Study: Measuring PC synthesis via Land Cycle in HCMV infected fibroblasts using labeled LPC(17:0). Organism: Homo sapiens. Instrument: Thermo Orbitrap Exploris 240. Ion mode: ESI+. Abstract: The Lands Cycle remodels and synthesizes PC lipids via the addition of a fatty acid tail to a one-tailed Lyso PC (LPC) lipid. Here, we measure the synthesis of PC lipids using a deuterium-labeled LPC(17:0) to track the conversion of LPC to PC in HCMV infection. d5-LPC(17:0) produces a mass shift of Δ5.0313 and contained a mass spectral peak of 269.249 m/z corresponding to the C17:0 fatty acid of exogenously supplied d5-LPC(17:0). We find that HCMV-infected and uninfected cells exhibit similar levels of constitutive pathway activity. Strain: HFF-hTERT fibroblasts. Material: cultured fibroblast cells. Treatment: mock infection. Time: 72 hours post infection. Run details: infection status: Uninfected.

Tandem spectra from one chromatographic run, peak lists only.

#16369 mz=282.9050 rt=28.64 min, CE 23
(54.0525 999)
(118.8219 876)

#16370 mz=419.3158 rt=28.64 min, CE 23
(177.1647 570)
(189.0842 516)
(202.0655 999)
(252.2958 573)

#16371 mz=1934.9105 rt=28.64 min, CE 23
(155.0968 904)
(171.8025 859)
(177.2465 815)
(202.2568 955)
(220.1059 787)
(272.0745 891)
(511.7057 943)
(604.1072 807)
(624.6934 848)
(680.0933 980)
(843.4260 999)
(895.8703 977)
(955.8926 900)

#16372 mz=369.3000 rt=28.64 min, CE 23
(57.9681 499)
(58.0646 437)
(69.9703 528)
(171.1191 463)
(203.0711 469)
(268.8006 588)
(320.6649 557)
(369.3011 999)

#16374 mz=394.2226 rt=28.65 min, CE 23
(59.0915 703)
(61.9131 951)
(112.9485 999)
(200.1154 899)
(212.8376 824)
(257.8236 882)
(259.1590 832)
(321.7547 875)

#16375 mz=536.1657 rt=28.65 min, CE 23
(76.0798 207)
(281.0519 416)
(281.9822 209)
(289.3311 202)
(299.0612 999)
(343.8681 223)
(415.0367 454)
(503.1063 490)
(522.7431 262)

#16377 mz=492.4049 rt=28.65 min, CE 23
(55.9978 999)
(78.9312 856)
(85.0310 799)
(379.1447 946)

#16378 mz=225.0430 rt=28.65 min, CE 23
(62.9649 373)
(72.0925 333)
(75.9621 346)
(103.8513 364)
(110.0659 428)
(162.0053 354)
(185.0085 354)
(190.1106 350)
(208.1983 394)
(225.0433 999)

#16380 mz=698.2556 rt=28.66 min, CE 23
(134.0344 425)
(146.9531 426)
(202.0658 651)
(221.0847 814)
(239.0951 990)
(295.1036 999)
(314.1209 499)
(369.1220 996)
(480.2074 416)

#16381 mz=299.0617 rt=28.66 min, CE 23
(56.8321 490)
(58.2772 392)
(59.2932 372)
(63.4544 382)
(86.2793 455)
(102.4161 427)
(120.5261 391)
(129.3733 428)
(280.7947 393)
(299.0614 999)

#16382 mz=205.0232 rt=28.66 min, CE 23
(85.8866 78)
(88.0504 81)
(88.9781 118)
(126.0003 82)
(170.2065 90)
(205.0233 999)

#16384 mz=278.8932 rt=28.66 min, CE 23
(59.0173 999)
(149.9103 866)
(165.9433 692)

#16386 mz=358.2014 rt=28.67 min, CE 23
(78.0292 883)
(115.9813 814)
(122.0427 986)
(128.8268 795)
(132.1080 917)
(145.8283 999)
(320.2668 914)
(324.0215 926)

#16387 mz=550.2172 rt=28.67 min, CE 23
(83.0392 815)
(90.9914 885)
(98.8915 873)
(101.1146 899)
(166.0024 956)
(184.0328 912)
(255.9212 799)
(286.7518 963)
(320.0878 888)
(411.1217 999)
(483.0265 963)
(498.2303 937)

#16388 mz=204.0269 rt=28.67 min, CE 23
(88.9781 161)
(141.1201 95)
(186.1209 102)
(202.0889 194)
(204.0272 999)

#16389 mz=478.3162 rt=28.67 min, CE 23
(66.9115 882)
(83.0921 999)
(120.0183 946)
(256.8207 927)

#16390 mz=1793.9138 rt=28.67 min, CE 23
(157.5690 847)
(203.1280 824)
(214.7879 853)
(218.0597 753)
(284.8110 759)
(310.9541 890)
(318.0086 872)
(411.3884 845)
(446.8951 999)
(695.2010 884)
(764.2807 815)
(1012.3168 859)
(1132.0326 955)
(1423.5348 863)

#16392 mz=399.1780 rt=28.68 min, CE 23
(59.9786 23)
(72.9789 22)
(75.9375 22)
(80.0795 21)
(228.9674 23)
(269.7079 24)
(289.9440 23)
(399.1777 999)

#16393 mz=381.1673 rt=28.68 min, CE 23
(155.9031 58)
(256.3004 54)
(340.9292 60)
(350.6864 64)
(381.1669 999)

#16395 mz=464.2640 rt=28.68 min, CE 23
(56.1445 831)
(69.6657 992)
(72.3139 965)
(85.1512 850)
(86.8787 890)
(96.4263 937)
(127.5895 842)
(161.2380 862)
(260.0411 999)
(355.7673 928)

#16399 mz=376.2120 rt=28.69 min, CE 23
(193.0877 986)
(195.9512 768)
(238.2456 905)
(325.9452 999)

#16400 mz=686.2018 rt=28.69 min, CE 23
(80.9480 235)
(168.2143 271)
(172.0972 225)
(251.0722 255)
(253.8116 254)
(328.8737 237)
(355.0690 246)
(356.0704 365)
(357.0691 357)
(360.0298 260)
(429.0891 434)
(430.0897 866)
(431.0865 922)
(432.0872 999)
(548.3575 250)

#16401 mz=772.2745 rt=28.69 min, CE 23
(80.9480 999)
(135.1326 630)
(167.9490 643)
(219.2264 691)
(369.1227 908)
(433.1651 628)
(547.4471 731)
(561.3559 743)
(584.3940 629)

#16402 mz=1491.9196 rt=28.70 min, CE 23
(152.1518 907)
(153.9319 939)
(266.8811 999)
(693.2715 927)
(718.0950 987)
(1151.8820 968)

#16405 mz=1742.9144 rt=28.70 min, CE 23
(196.0256 901)
(215.1511 820)
(245.4076 960)
(253.5001 906)
(282.2150 882)
(347.2825 983)
(405.5569 857)
(523.2008 913)
(1073.0083 999)
(1183.9873 937)

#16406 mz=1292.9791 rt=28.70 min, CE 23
(296.7700 856)
(367.1999 999)
(440.3629 960)
(501.8141 854)
(735.8826 850)

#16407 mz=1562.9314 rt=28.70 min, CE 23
(202.0888 999)
(679.6799 611)
(1021.1728 558)
(1224.0797 719)

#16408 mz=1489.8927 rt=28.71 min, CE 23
(195.1383 754)
(201.1127 831)
(259.1512 900)
(651.0004 863)
(1285.3812 999)

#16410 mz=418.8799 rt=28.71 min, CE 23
(100.1035 786)
(117.0053 956)
(129.8786 947)
(161.0955 831)
(220.9332 919)
(235.8269 918)
(235.8412 999)
(249.2346 730)
(342.9684 861)
(350.8932 994)
(371.4449 799)

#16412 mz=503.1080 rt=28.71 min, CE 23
(55.0125 236)
(55.9792 270)
(112.8417 241)
(149.0448 453)
(176.9725 248)
(188.9697 279)
(275.0700 236)
(281.0519 294)
(299.0616 999)
(415.0364 898)
(503.1079 303)

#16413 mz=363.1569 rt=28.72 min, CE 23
(60.0808 218)
(94.0498 256)
(223.8967 239)
(233.0541 494)
(363.1565 999)

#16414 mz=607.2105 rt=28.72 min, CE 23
(71.7365 898)
(79.5787 927)
(83.1683 858)
(83.2844 856)
(88.9781 866)
(100.5719 863)
(113.2045 793)
(152.2622 999)

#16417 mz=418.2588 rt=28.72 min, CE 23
(184.9299 777)
(246.7462 816)
(305.7282 769)
(335.1232 999)
(349.2209 835)
(375.6618 763)
(397.9745 784)
(405.4384 758)

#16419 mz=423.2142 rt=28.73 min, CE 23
(73.0541 880)
(73.9283 756)
(217.8499 999)
(228.9402 977)
(319.8821 782)

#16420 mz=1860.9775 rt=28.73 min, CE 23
(189.3592 824)
(226.4838 801)
(257.5833 772)
(325.4058 860)
(329.5887 893)
(358.1808 872)
(397.9804 819)
(440.7439 834)
(558.5020 838)
(785.3304 853)
(1273.4626 999)
(1662.7976 960)

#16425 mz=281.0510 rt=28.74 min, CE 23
(67.9285 893)
(89.0159 663)
(98.9926 691)
(133.0882 667)
(281.0509 999)

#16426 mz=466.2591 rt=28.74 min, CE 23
(69.9072 843)
(83.9978 666)
(84.0357 999)
(84.7573 719)
(112.5414 743)
(115.3117 743)

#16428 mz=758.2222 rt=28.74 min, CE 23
(88.9780 48)
(125.1284 29)
(149.0452 63)
(167.0558 123)
(196.0546 30)
(197.2351 32)
(221.0851 127)
(225.0435 92)
(239.0948 219)
(250.7745 33)
(281.0508 344)
(295.1030 94)
(299.0616 999)
(300.0624 30)
(341.0186 124)
(355.0700 394)
(359.0280 388)
(369.1211 33)
(415.0365 400)
(429.0882 603)
(472.3156 31)
(475.0034 75)
(481.1317 30)
(503.1074 608)
(671.2693 35)
(758.2215 65)

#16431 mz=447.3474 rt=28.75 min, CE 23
(56.5656 931)
(75.2274 999)
(89.1892 864)
(105.9799 804)
(114.3056 966)
(123.5553 915)
(127.4768 946)
(316.4161 972)
(320.5815 872)
(377.3776 861)
(429.1461 958)

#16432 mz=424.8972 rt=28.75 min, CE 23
(66.9508 733)
(81.9536 775)
(241.0532 672)
(268.1729 999)
(284.2112 805)
(340.6807 698)

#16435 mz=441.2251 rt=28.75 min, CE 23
(52.0812 41)
(153.9881 36)
(163.8734 40)
(243.2818 46)
(441.2242 999)

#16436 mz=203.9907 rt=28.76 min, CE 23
(50.7638 125)
(53.6360 137)
(54.4574 111)
(81.1414 143)
(117.4255 104)
(122.4798 116)
(153.4714 122)
(203.9908 999)

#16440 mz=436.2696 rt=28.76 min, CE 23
(156.8258 971)
(197.9675 888)
(236.9348 855)
(385.1044 999)
(393.2407 980)

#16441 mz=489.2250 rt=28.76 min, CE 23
(131.9150 71)
(133.0208 73)
(133.9177 65)
(153.8221 75)
(153.8711 73)
(202.9455 72)
(217.1045 73)
(250.7895 84)
(489.2243 999)

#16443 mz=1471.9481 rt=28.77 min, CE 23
(178.5385 802)
(187.4282 888)
(204.1958 791)
(359.9840 921)
(980.1517 999)

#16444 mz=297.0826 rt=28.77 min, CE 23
(53.9424 990)
(110.9612 850)
(114.0130 857)
(145.9431 866)
(147.9789 909)
(251.2850 999)

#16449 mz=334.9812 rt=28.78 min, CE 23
(88.9781 820)
(166.1218 799)
(205.0239 999)
(209.0229 876)
(212.0512 906)

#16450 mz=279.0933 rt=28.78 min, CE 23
(75.9495 215)
(88.9072 194)
(104.9511 236)
(125.8825 216)
(279.0932 999)

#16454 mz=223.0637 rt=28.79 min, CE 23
(54.9939 105)
(129.0132 137)
(133.1093 103)
(223.0637 999)

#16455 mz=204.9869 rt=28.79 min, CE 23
(88.9781 81)
(90.0739 89)
(204.9868 999)

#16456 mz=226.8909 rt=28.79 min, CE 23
(51.8910 879)
(83.0811 840)
(85.7841 940)
(86.5291 852)
(95.7768 999)
(101.0316 827)
(149.3302 883)
(191.6999 953)
